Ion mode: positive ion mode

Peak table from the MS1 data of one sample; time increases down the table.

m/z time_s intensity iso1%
182.975 1111 2.9e1 -
108.967 1111 8.1e0 -
255.877 1111 7.6e0 -
299.096 1112 5.9e0 -
100.978 1113 1.2e1 -
627.650 1113 8.1e0 -
428.763 1113 6.1e0 -
143.003 1114 2.4e1 -
377.870 1114 6.1e0 -
574.649 1114 5.1e0 -
253.874 1115 1.1e1 -
236.957 1115 1.0e1 -
188.995 1115 9.1e0 -
295.901 1115 6.3e0 -
241.897 1115 4.1e0 -
179.006 1116 7.1e0 -
549.696 1116 6.1e0 -
161.979 1117 1.4e1 -
124.965 1117 1.2e1 -
257.869 1118 1.7e1 -
378.861 1118 8.1e0 -
399.773 1118 6.1e0 -
404.784 1119 1.2e1 -
110.988 1119 1.0e1 -
913.466 1119 4.1e0 -
291.843 1120 1.1e1 -
442.785 1120 9.1e0 -
381.850 1120 8.3e0 -
140.964 1121 2.8e1 -
147.961 1121 2.1e1 -
300.878 1122 1.6e1 -
380.867 1122 1.5e1 -
299.092 1122 7.1e0 -
296.889 1123 4.1e0 -
102.970 1124 9.1e0 -
179.080 1124 6.1e0 -
130.977 1126 2.3e1 -
118.947 1126 6.1e0 -
298.871 1128 1.4e1 -
103.971 1128 1.2e1 -
380.876 1129 1.2e1 -
138.982 1130 1.6e1 -
385.865 1130 9.7e0 -
109.976 1130 9.1e0 -
125.974 1131 1.7e1 -
448.799 1131 6.5e0 -
340.841 1131 6.1e0 -
113.974 1132 1.7e1 -
288.841 1132 8.1e0 -
286.866 1132 7.1e0 -
402.768 1132 7.1e0 -
179.007 1132 5.1e0 -
392.921 1133 3.0e0 -
223.080 1135 1.3e1 -
407.781 1135 9.7e0 -
108.972 1135 9.1e0 -
130.978 1136 2.5e1 -
144.972 1136 1.7e1 -
509.708 1136 4.1e0 -
674.669 1137 3.0e0 -
298.102 1138 9.1e0 -
403.758 1138 8.9e0 -
163.956 1139 2.0e1 -
547.676 1140 9.1e0 -
290.911 1140 4.3e0 -
302.874 1141 1.1e1 -
143.001 1142 3.2e1 -
117.945 1142 2.2e1 -
113.947 1142 1.4e1 -
299.104 1142 9.1e0 -
179.082 1142 6.1e0 -
736.564 1142 3.0e0 -
103.974 1143 8.1e0 -
451.764 1143 6.1e0 -
257.844 1143 5.7e0 -
195.928 1144 1.3e1 -
265.878 1144 1.3e1 -
262.874 1144 1.1e1 -
223.080 1145 1.3e1 -
221.098 1145 1.0e1 -
126.975 1145 7.1e0 -
244.906 1145 6.1e0 -
102.972 1146 1.1e1 -
339.835 1146 1.0e1 -
445.777 1146 5.1e0 -
569.687 1146 4.1e0 -
100.971 1147 1.3e1 -
154.977 1148 3.0e1 -
304.877 1148 1.4e1 -
163.947 1148 1.1e1 -
340.832 1148 7.1e0 -
135.955 1149 1.7e1 -
124.966 1149 8.8e0 -
448.796 1151 1.0e1 -
110.984 1151 9.1e0 -
408.795 1151 7.4e0 -
128.040 1151 7.1e0 -
252.876 1151 5.7e0 -
117.986 1151 4.3e0 -
137.971 1152 1.5e1 -
